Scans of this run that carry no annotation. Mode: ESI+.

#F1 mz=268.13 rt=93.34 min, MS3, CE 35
-----
picco 212.083: 100
picco 252.186: 5
-----

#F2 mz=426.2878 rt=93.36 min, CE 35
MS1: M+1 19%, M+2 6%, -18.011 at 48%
-----
picco 409.377: 100
picco 408.290: 88
picco 314.220: 88
picco 263.262: 63
picco 281.283: 60
picco 264.286: 54
picco 369.955: 50
picco 342.050: 48
picco 186.028: 47
picco 240.164: 47
picco 390.266: 40
picco 339.007: 38
picco 326.276: 37
picco 385.940: 26
picco 380.371: 17
picco 423.442: 15
-----

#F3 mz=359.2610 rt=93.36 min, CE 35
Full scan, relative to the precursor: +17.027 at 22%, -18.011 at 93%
-----
picco 341.264: 100
picco 265.298: 18
picco 247.202: 7
-----

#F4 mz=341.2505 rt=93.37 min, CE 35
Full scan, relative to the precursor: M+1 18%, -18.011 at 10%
-----
picco 323.293: 100
picco 305.320: 7
picco 247.239: 7
picco 173.128: 5
picco 229.132: 4
picco 187.193: 4
picco 167.201: 4
picco 211.153: 4
picco 299.162: 4
picco 287.305: 3
-----

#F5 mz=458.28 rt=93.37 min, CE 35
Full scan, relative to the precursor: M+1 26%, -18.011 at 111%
-----
picco 440.110: 100
picco 441.184: 33
picco 409.401: 27
picco 359.196: 26
picco 422.765: 23
picco 381.309: 20
picco 371.208: 19
picco 394.760: 18
picco 269.014: 11
picco 142.958: 11
picco 233.958: 9
picco 391.150: 9
picco 363.332: 8
picco 302.141: 8
picco 169.173: 8
picco 400.985: 7
picco 294.159: 7
picco 322.352: 6
picco 331.039: 6
picco 338.193: 5
picco 412.282: 5
picco 138.043: 5
picco 249.186: 5
picco 397.488: 5
picco 358.379: 4
picco 411.490: 4
picco 213.066: 4
picco 426.988: 4
-----

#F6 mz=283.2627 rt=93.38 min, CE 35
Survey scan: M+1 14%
-----
picco 265.258: 100
picco 247.154: 68
picco 225.084: 17
picco 135.032: 12
picco 151.039: 11
picco 227.106: 9
picco 191.184: 8
picco 149.041: 7
picco 163.110: 6
picco 109.037: 6
picco 120.933: 5
picco 107.071: 4
picco 101.005: 4
picco 123.023: 3
picco 195.246: 3
picco 155.022: 3
-----

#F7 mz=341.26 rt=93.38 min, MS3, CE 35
-----
picco 233.155: 100
picco 251.263: 65
picco 158.990: 44
picco 323.214: 42
picco 285.247: 20
picco 172.880: 18
picco 171.145: 14
picco 187.061: 13
picco 259.550: 9
picco 271.437: 7
picco 229.109: 7
picco 121.038: 7
picco 313.333: 7
picco 235.120: 7
picco 109.244: 7
picco 244.868: 7
picco 247.076: 6
picco 151.148: 6
picco 205.277: 5
picco 132.987: 5
picco 144.824: 4
picco 107.091: 4
picco 123.145: 4
picco 175.106: 4
picco 183.219: 4
picco 231.094: 3
picco 135.008: 3
-----

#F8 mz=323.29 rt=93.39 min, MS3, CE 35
-----
picco 305.253: 100
picco 169.045: 49
picco 303.358: 22
picco 247.018: 21
picco 183.069: 19
picco 245.194: 16
picco 295.253: 13
picco 208.847: 13
picco 143.209: 12
picco 147.097: 11
picco 140.839: 10
picco 255.248: 9
picco 197.177: 9
picco 181.050: 9
picco 263.260: 8
picco 105.010: 8
picco 277.494: 7
picco 225.323: 6
picco 155.172: 6
picco 134.992: 5
picco 217.349: 5
picco 120.948: 5
picco 185.153: 4
picco 167.020: 4
picco 251.363: 4
picco 157.072: 3
picco 227.048: 3
-----

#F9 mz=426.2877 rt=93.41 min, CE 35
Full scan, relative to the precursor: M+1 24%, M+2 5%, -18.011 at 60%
-----
picco 408.166: 100
picco 357.983: 41
picco 393.858: 35
picco 391.122: 35
picco 339.339: 34
picco 299.321: 32
picco 390.088: 28
picco 398.220: 25
picco 304.958: 21
picco 409.271: 20
picco 294.277: 19
picco 297.303: 16
picco 393.237: 15
picco 229.053: 14
picco 407.213: 13
picco 341.322: 10
picco 403.192: 9
picco 132.829: 9
picco 290.978: 9
picco 300.061: 8
picco 334.229: 7
picco 354.274: 7
picco 376.870: 6
picco 175.094: 5
picco 154.892: 5
-----

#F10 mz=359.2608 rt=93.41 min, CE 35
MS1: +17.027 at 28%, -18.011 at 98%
-----
picco 341.352: 100
picco 251.290: 38
picco 265.257: 10
picco 247.291: 6
picco 323.162: 3
-----

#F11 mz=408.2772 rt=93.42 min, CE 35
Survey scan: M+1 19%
-----
picco 390.402: 100
picco 373.034: 26
picco 377.132: 22
picco 372.035: 22
picco 393.251: 20
picco 359.402: 20
picco 313.374: 19
picco 391.310: 18
picco 171.221: 17
picco 265.279: 13
picco 198.924: 11
picco 281.051: 11
picco 345.243: 11
picco 211.149: 11
picco 311.374: 11
picco 212.926: 10
picco 326.993: 9
picco 215.218: 8
picco 286.874: 7
picco 173.131: 6
picco 351.339: 5
picco 328.867: 5
picco 175.073: 4
picco 208.890: 4
-----

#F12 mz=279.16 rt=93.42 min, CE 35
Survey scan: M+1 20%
-----
picco 204.788: 100
picco 261.101: 23
picco 221.264: 17
picco 149.062: 8
picco 243.254: 6
picco 154.994: 4
picco 233.114: 4
picco 219.229: 3
-----

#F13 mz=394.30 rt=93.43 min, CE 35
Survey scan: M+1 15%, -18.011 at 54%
-----
picco 323.834: 100
picco 310.285: 87
picco 378.896: 80
picco 376.240: 44
picco 253.212: 22
-----

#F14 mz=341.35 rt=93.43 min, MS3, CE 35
-----
picco 251.326: 100
picco 323.291: 79
picco 233.357: 58
picco 172.947: 36
picco 187.134: 31
picco 247.133: 25
picco 151.008: 22
picco 159.050: 20
picco 189.122: 15
picco 285.268: 14
picco 120.980: 13
picco 135.140: 13
picco 200.763: 13
picco 273.501: 12
picco 163.158: 11
picco 265.338: 10
picco 144.997: 9
picco 245.450: 7
picco 269.152: 7
picco 217.300: 6
picco 313.153: 5
picco 243.081: 5
picco 281.138: 5
picco 177.362: 5
picco 132.953: 5
picco 105.026: 4
picco 123.108: 4
picco 235.122: 4
-----

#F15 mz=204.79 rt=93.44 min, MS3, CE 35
-----
picco 163.478: 100
picco 148.766: 37
-----

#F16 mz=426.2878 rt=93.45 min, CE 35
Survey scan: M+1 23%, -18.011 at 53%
-----
picco 408.272: 100
picco 409.048: 60
picco 357.178: 34
picco 390.207: 31
picco 395.437: 30
picco 169.158: 29
picco 338.341: 26
picco 132.968: 24
picco 211.181: 20
picco 302.668: 18
picco 245.210: 16
picco 334.760: 15
picco 391.427: 15
picco 385.110: 14
picco 191.971: 13
picco 327.107: 12
picco 330.037: 12
picco 379.936: 11
picco 366.227: 10
picco 314.386: 9
picco 328.083: 9
picco 267.301: 8
picco 356.220: 6
picco 234.058: 4
picco 312.027: 4
picco 243.064: 4
-----

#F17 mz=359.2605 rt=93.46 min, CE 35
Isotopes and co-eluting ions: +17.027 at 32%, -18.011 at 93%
-----
picco 341.256: 100
picco 251.305: 28
picco 265.277: 10
picco 315.219: 5
picco 247.247: 5
-----

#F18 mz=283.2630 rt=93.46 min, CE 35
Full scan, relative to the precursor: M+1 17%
-----
picco 265.140: 100
picco 247.293: 56
picco 225.023: 15
picco 148.992: 11
picco 120.984: 10
picco 135.064: 8
picco 227.133: 8
picco 199.237: 6
picco 191.150: 6
picco 223.209: 5
picco 94.879: 5
picco 100.993: 5
picco 195.162: 5
picco 206.971: 4
picco 92.892: 4
picco 163.139: 4
picco 154.968: 4
picco 239.298: 4
picco 229.147: 3
picco 128.858: 3
-----

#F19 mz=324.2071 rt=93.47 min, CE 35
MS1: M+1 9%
-----
picco 268.161: 100
-----

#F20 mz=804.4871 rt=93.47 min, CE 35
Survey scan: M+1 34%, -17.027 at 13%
-----
picco 787.182: 100
picco 683.556: 24
picco 785.791: 12
picco 736.076: 10
picco 373.060: 9
picco 743.364: 8
picco 593.222: 7
picco 685.782: 5
-----

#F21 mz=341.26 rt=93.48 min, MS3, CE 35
-----
picco 233.228: 100
picco 251.199: 96
picco 172.925: 42
picco 135.148: 38
picco 323.323: 35
picco 106.893: 25
picco 313.319: 17
picco 271.249: 14
picco 303.399: 12
picco 246.180: 12
picco 167.058: 11
picco 190.668: 11
picco 245.206: 8
picco 247.543: 7
picco 235.989: 7
picco 205.111: 5
picco 230.786: 5
picco 158.990: 5
picco 164.926: 4
-----

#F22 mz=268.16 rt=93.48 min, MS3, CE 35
-----
picco 212.114: 100
picco 252.234: 5
picco 224.235: 4
picco 184.021: 4
-----

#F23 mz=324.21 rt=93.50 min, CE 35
-----
picco 268.158: 100
picco 306.295: 3
-----

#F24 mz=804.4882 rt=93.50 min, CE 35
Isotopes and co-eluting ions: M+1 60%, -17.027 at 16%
-----
picco 787.395: 100
picco 417.300: 22
picco 373.183: 17
picco 683.199: 16
picco 560.430: 13
picco 760.207: 12
picco 766.012: 10
picco 696.685: 8
picco 742.986: 8
picco 540.319: 8
picco 357.410: 8
picco 337.383: 7
picco 414.268: 7
picco 278.956: 7
picco 446.657: 6
picco 637.077: 6
picco 770.453: 6
picco 786.142: 6
picco 447.456: 6
picco 661.917: 6
picco 525.366: 5
picco 562.256: 4
picco 415.290: 3
-----

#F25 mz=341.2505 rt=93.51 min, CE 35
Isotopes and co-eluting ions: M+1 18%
-----
picco 325.265: 100
picco 307.188: 6
picco 301.233: 4
picco 297.209: 3
-----

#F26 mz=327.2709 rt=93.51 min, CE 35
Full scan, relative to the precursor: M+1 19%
-----
picco 310.145: 100
picco 297.128: 12
picco 279.197: 10
picco 282.194: 6
picco 213.838: 6
picco 311.015: 5
picco 228.070: 4
picco 130.135: 3
-----

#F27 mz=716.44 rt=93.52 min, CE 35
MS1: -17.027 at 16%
-----
picco 699.300: 100
picco 373.103: 14
picco 697.526: 5
picco 552.724: 5
picco 594.963: 4
picco 610.846: 4
picco 666.828: 4
picco 311.218: 4
picco 417.154: 4
picco 505.287: 4
picco 614.066: 3
-----

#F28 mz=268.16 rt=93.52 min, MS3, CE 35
-----
picco 212.112: 100
picco 252.213: 9
picco 183.978: 4
-----

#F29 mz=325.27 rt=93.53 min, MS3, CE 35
-----
picco 307.191: 100
picco 283.086: 13
picco 262.935: 11
picco 240.941: 9
picco 247.150: 8
picco 179.383: 7
picco 145.199: 6
picco 209.343: 6
-----

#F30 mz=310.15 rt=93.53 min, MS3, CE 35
-----
picco 292.182: 100
picco 282.301: 85
picco 281.568: 54
picco 268.316: 28
picco 154.956: 27
picco 140.954: 24
picco 248.040: 16
picco 225.217: 15
picco 238.960: 14
picco 143.049: 13
picco 228.091: 13
picco 130.434: 12
picco 169.872: 12
picco 157.151: 12
picco 203.999: 12
picco 213.912: 12
picco 264.148: 11
picco 128.886: 11
picco 194.085: 11
picco 253.110: 9
picco 293.183: 9
picco 156.006: 9
picco 200.926: 7
picco 247.286: 7
picco 109.902: 6
picco 241.510: 6
picco 122.290: 6
picco 123.114: 5
-----

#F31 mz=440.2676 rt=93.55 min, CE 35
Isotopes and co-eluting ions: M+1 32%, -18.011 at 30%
-----
picco 422.291: 100
picco 421.683: 53
picco 405.181: 36
picco 404.392: 25
picco 184.962: 25
picco 393.711: 23
picco 373.061: 23
picco 389.038: 19
picco 423.224: 17
picco 386.827: 14
picco 247.126: 14
picco 353.296: 14
picco 241.027: 13
picco 277.168: 13
picco 280.725: 12
picco 399.235: 12
picco 187.099: 11
picco 338.844: 11
picco 219.196: 11
picco 345.724: 10
picco 398.468: 9
picco 235.046: 9
picco 366.152: 9
picco 319.743: 8
picco 391.251: 8
picco 312.258: 8
picco 149.027: 7
picco 413.177: 7
-----

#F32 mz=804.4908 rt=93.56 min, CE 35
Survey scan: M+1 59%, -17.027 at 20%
-----
picco 787.259: 100
picco 683.217: 19
picco 309.169: 10
picco 554.511: 9
picco 293.217: 8
picco 768.983: 6
picco 579.491: 6
picco 595.046: 6
picco 698.808: 5
picco 224.935: 5
picco 777.250: 5
picco 461.042: 5
picco 267.082: 4
picco 743.281: 4
picco 471.411: 4
picco 313.114: 3
picco 287.266: 3
picco 785.539: 3
-----

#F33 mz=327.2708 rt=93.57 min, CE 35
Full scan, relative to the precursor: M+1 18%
-----
picco 310.228: 100
picco 297.032: 10
picco 279.146: 8
picco 214.142: 5
picco 250.227: 4
picco 292.363: 3
picco 143.058: 3
-----

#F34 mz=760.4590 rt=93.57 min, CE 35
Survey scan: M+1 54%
-----
picco 743.214: 100
picco 639.160: 10
picco 699.096: 6
picco 373.448: 6
picco 612.458: 6
picco 313.282: 4
picco 518.530: 4
picco 655.475: 4
picco 507.456: 3
picco 642.200: 3
picco 382.192: 3
-----

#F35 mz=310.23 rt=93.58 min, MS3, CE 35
-----
picco 292.179: 100
picco 282.386: 34
picco 268.126: 20
picco 242.198: 19
picco 210.262: 16
picco 227.993: 14
picco 196.042: 11
picco 185.797: 9
picco 156.119: 9
picco 150.969: 8
picco 143.061: 8
picco 264.233: 7
picco 184.016: 7
picco 129.838: 5
picco 122.838: 4
picco 171.099: 4
picco 250.238: 4
picco 170.208: 3
-----

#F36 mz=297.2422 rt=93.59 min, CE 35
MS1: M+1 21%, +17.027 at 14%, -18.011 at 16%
-----
picco 279.233: 100
picco 239.160: 10
picco 139.026: 5
picco 196.950: 4
picco 221.131: 3
picco 261.272: 3
-----

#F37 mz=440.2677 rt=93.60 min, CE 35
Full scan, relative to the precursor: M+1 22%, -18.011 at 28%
-----
picco 422.443: 100
picco 421.733: 72
picco 353.225: 44
picco 160.935: 16
picco 409.314: 16
picco 386.809: 13
picco 365.807: 13
picco 391.376: 13
picco 346.213: 13
picco 177.133: 12
picco 268.229: 12
picco 355.154: 11
picco 267.319: 11
picco 147.044: 11
picco 281.125: 9
picco 394.100: 8
picco 288.846: 8
picco 198.804: 8
picco 243.181: 7
picco 357.369: 7
picco 195.005: 7
picco 171.206: 7
picco 203.243: 6
picco 275.295: 6
picco 424.421: 6
picco 423.718: 6
picco 330.183: 5
picco 371.097: 5
-----

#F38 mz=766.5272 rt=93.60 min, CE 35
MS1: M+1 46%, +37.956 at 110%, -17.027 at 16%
-----
picco 749.389: 100
picco 748.410: 14
picco 656.227: 8
picco 291.229: 8
picco 686.211: 7
picco 723.330: 6
picco 639.733: 6
picco 361.110: 6
picco 623.388: 5
picco 335.236: 5
picco 528.982: 4
picco 307.166: 4
picco 422.833: 3
picco 536.044: 3
picco 629.737: 3
-----

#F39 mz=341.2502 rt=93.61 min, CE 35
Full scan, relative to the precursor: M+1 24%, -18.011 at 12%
-----
picco 325.179: 100
-----

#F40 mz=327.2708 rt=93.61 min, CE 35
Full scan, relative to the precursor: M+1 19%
-----
picco 310.261: 100
picco 297.129: 24
picco 279.252: 12
picco 227.971: 5
picco 292.197: 4
picco 311.241: 3
picco 293.297: 3
-----

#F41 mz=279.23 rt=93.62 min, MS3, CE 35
-----
picco 221.242: 100
picco 261.286: 93
picco 203.090: 89
picco 243.230: 57
picco 135.179: 48
picco 95.013: 43
picco 237.223: 38
picco 137.016: 32
picco 106.862: 24
picco 168.983: 24
picco 141.126: 20
picco 233.220: 19
picco 108.942: 17
picco 149.046: 17
picco 90.914: 15
picco 92.931: 13
picco 180.995: 12
picco 182.925: 10
picco 119.108: 9
picco 122.975: 9
picco 175.386: 9
picco 96.963: 9
picco 197.013: 8
picco 161.075: 8
picco 173.261: 8
picco 235.168: 7
picco 83.230: 7
picco 81.315: 7
-----

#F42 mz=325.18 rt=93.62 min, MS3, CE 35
-----
picco 307.292: 100
picco 247.271: 30
picco 297.187: 10
picco 271.059: 10
picco 185.166: 9
picco 249.447: 8
picco 261.345: 8
picco 158.915: 7
picco 157.121: 6
picco 177.227: 5
picco 241.524: 5
picco 213.263: 5
picco 98.817: 4
picco 279.063: 4
picco 181.394: 3
picco 173.218: 3
-----

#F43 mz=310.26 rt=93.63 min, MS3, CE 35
-----
picco 282.275: 100
picco 292.313: 60
picco 129.089: 47
picco 254.278: 46
picco 100.639: 40
picco 182.175: 26
picco 246.188: 25
picco 242.315: 21
picco 250.343: 18
picco 112.011: 17
picco 143.012: 17
picco 267.333: 17
picco 184.372: 16
picco 170.175: 15
picco 267.974: 14
picco 155.954: 12
picco 123.924: 11
picco 130.202: 10
picco 128.238: 9
picco 155.067: 9
picco 169.007: 9
picco 142.385: 9
picco 289.168: 9
picco 212.064: 9
picco 199.066: 8
picco 152.021: 7
picco 252.858: 7
picco 141.183: 6
-----

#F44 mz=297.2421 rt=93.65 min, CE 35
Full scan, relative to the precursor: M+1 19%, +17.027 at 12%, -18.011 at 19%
-----
picco 279.233: 100
picco 239.117: 9
picco 261.267: 7
picco 139.056: 3
picco 237.092: 3
picco 196.992: 3
-----

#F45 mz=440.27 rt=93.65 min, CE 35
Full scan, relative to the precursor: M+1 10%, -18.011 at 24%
-----
picco 422.061: 100
picco 177.125: 47
picco 326.320: 30
picco 291.869: 26
picco 339.194: 23
picco 424.011: 23
picco 183.151: 14
picco 387.117: 13
picco 158.806: 12
picco 235.057: 10
picco 185.106: 8
picco 382.252: 8
-----

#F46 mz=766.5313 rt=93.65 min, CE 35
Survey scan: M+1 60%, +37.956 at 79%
-----
picco 749.339: 100
picco 705.427: 42
picco 491.207: 40
picco 692.251: 22
picco 379.043: 22
picco 719.809: 20
picco 695.610: 18
picco 661.629: 16
picco 291.083: 8
picco 472.870: 7
picco 623.625: 7
-----

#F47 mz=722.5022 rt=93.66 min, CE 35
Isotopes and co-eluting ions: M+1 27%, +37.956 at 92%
-----
picco 705.535: 100
picco 704.901: 24
picco 672.752: 20
picco 291.306: 19
picco 617.599: 14
picco 520.398: 10
picco 216.974: 10
picco 472.777: 9
picco 441.717: 8
picco 397.204: 8
picco 528.597: 8
picco 625.570: 6
picco 686.359: 5
picco 335.247: 4
picco 378.927: 4
picco 573.451: 4
picco 647.637: 4
picco 221.207: 3
-----

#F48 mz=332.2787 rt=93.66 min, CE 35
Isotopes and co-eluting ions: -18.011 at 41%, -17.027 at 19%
-----
picco 314.196: 100
picco 301.199: 47
picco 291.226: 41
picco 279.292: 41
picco 289.283: 33
picco 227.271: 30
picco 283.228: 27
picco 197.106: 19
picco 234.105: 18
picco 129.031: 17
picco 266.937: 16
picco 252.115: 14
picco 240.774: 13
picco 267.907: 10
picco 192.212: 9
picco 169.037: 7
picco 201.040: 5
picco 297.275: 4
picco 151.178: 4
picco 254.966: 3
-----

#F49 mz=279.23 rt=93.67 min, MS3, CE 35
-----
picco 221.199: 100
picco 261.315: 98
picco 237.227: 35
picco 203.146: 23
picco 251.262: 21
picco 182.882: 20
picco 168.890: 16
picco 108.870: 16
picco 137.218: 14
picco 94.892: 12
picco 133.135: 11
picco 243.332: 11
picco 155.277: 10
picco 134.968: 10
picco 161.253: 10
picco 235.300: 9
picco 96.845: 9
picco 147.227: 6
picco 144.997: 6
picco 111.014: 5
picco 163.203: 5
picco 233.315: 5
picco 195.164: 5
picco 149.009: 5
picco 119.250: 5
picco 165.120: 5
picco 183.585: 5
picco 197.236: 4
-----

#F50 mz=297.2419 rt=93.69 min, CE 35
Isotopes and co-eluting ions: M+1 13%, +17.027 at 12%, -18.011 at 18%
-----
picco 279.257: 100
picco 239.217: 6
picco 261.085: 5
picco 138.982: 5
picco 243.174: 4
picco 197.005: 3
-----

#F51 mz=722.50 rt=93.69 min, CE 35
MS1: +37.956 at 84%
-----
picco 705.307: 100
picco 704.117: 10
picco 482.545: 8
picco 579.312: 8
picco 667.855: 6
picco 291.209: 6
picco 444.110: 5
picco 309.187: 5
picco 461.923: 4
picco 522.226: 4
picco 560.380: 4
picco 358.946: 4
picco 409.016: 4
picco 685.811: 3
picco 423.082: 3
-----

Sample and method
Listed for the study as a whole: food metagenome, blank sample
Mass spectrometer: LTQ-FT (Thermo Fisher Scientific)
Sample: food: Lactic acid bacteria beverages; organism: food metagenome
Study: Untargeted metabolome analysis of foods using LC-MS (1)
